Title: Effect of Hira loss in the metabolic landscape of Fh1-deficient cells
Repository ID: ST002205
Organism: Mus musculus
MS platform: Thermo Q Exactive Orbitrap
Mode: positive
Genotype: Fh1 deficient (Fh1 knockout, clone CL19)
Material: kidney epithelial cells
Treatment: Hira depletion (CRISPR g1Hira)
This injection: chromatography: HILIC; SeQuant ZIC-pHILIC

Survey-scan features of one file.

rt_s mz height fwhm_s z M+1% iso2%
781 190.117 2.5e5 9 - - -
781 714.390 2.4e5 9 - - -
781 285.181 2.3e5 15 - - -
781 107.070 2.2e5 12 - - -
781 106.086 2.1e5 6 - - -
781 115.075 2.1e5 35 - - -
781 110.060 2.0e5 10 - - -
781 228.195 1.9e5 34 - - -
782 384.221 4.8e5 231 - - -
782 158.081 4.3e5 227 - - -
782 444.031 3.7e5 9 - - -
782 331.201 2.1e5 9 - - -
782 590.088 2.0e5 7 - - -
782 486.280 2.0e5 29 - - -
783 714.641 9.8e5 12 - - -
783 187.127 3.5e5 13 - - -
783 212.126 2.5e5 9 - - -
783 186.112 2.1e5 9 - - -
783 100.039 2.1e5 9 - - -
784 135.101 4.6e5 29 - - -
784 779.425 4.0e5 8 - - -
784 94.065 3.2e5 17 - - -
784 114.055 2.3e5 20 - - -
784 222.170 2.2e5 13 - - -
784 145.097 2.0e5 23 - - -
785 613.158 8.9e5 13 1 33 -
785 214.646 8.1e5 9 2 28 -
785 98.983 6.6e5 7 - - -
785 288.144 4.0e5 154 - - -
785 212.115 3.5e5 14 - - -
785 93.057 3.4e5 9 - - -
785 348.158 3.1e5 10 - - -
785 199.180 2.5e5 21 - - -
785 223.096 2.4e5 14 - - -
785 207.065 2.3e5 10 - - -
786 307.083 9.5e5 8 2 27 -
786 239.148 2.7e5 12 - - -
788 149.023 8.9e5 309 - - -
788 746.096 5.3e5 9 - - -
788 277.103 5.2e5 7 - - -
788 370.252 4.1e5 15 - - -
788 779.879 3.5e5 8 - - -
788 137.115 2.7e5 26 - - -
789 88.076 1.9e6 9 - - -
789 213.094 1.5e6 53 - - -
789 137.065 1.3e6 14 - - -
790 188.958 2.3e5 39 - - -
791 185.128 1.3e6 13 2 21 -
791 364.202 5.4e5 13 2 45 -
791 779.333 4.9e5 7 - - -
792 263.087 2.4e6 8 1 13 -
792 857.468 2.9e5 13 - - -
793 245.076 5.4e5 9 - - -
793 474.175 2.7e5 7 - - -
793 210.170 2.2e5 8 - - -
793 277.199 2.1e5 20 - - -
794 715.141 3.8e5 9 - - -
794 767.256 3.2e5 17 - - -
794 244.118 2.9e5 94 - - -
794 84.044 2.3e5 8 - - -
794 156.102 2.0e5 32 - - -
796 249.072 6.5e5 8 - - -
796 388.196 2.1e5 7 - - -
797 179.630 3.4e5 12 - - -
797 705.796 3.4e5 6 - - -
797 235.154 2.9e5 88 - - -
797 831.530 2.1e5 10 - - -
797 302.138 2.0e5 8 - - -
800 358.876 2.0e5 9 - - -
802 179.128 2.3e6 13 - - -
802 212.122 2.5e5 18 - - -
802 164.067 2.3e5 14 - - -
802 212.060 2.2e5 12 - - -
802 780.064 2.1e5 12 - - -
802 244.190 2.1e5 27 - - -
803 88.076 2.0e6 32 - - -
803 659.746 4.2e5 12 - - -
803 156.138 3.4e5 290 - - -
804 779.425 5.9e5 18 - - -
804 212.116 3.4e5 28 - - -
804 857.567 2.6e5 16 - - -
804 191.128 2.1e5 7 - - -
804 291.640 2.0e5 8 - - -
805 714.724 1.5e6 11 - - -
805 831.194 7.8e5 23 - - -
805 401.247 5.3e5 273 - - -
805 193.133 3.4e5 73 - - -
806 714.974 6.5e5 18 - - -
806 857.368 5.2e5 5 - - -
806 779.880 4.0e5 12 - - -
806 212.118 3.5e5 8 - - -
806 344.227 2.7e5 46 - - -
806 823.426 2.7e5 19 - - -
806 149.117 2.6e5 67 - - -
806 220.182 2.0e5 37 - - -
807 132.077 8.4e5 5 - - -
807 332.999 6.6e5 299 - - -
807 779.699 5.8e5 32 - - -
807 313.175 5.3e5 277 - - -
807 714.389 3.5e5 15 - - -
